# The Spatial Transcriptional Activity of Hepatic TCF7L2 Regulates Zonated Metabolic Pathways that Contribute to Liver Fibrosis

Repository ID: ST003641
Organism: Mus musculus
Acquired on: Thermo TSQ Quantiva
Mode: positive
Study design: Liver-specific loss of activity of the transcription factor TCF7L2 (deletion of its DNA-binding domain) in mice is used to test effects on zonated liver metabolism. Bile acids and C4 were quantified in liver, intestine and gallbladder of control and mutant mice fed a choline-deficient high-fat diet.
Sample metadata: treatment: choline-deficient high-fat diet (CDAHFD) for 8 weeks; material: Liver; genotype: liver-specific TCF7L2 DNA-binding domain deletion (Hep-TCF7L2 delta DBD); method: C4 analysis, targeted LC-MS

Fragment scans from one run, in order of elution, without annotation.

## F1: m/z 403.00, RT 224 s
385.000 (1), 403.000 (100)

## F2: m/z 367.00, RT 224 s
367.000 (100)

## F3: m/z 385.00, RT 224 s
385.000 (100)

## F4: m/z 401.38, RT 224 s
383.330 (1), 401.380 (100)

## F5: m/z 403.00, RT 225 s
385.000 (1), 403.000 (100)

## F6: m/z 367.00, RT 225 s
367.000 (100)

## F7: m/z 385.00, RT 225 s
385.000 (100)

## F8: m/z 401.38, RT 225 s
383.330 (1), 401.380 (100)

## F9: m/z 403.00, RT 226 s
385.000 (1), 403.000 (100)

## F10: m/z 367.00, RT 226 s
367.000 (100)

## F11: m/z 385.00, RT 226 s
385.000 (100)

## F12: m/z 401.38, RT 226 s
383.330 (1), 401.380 (100)
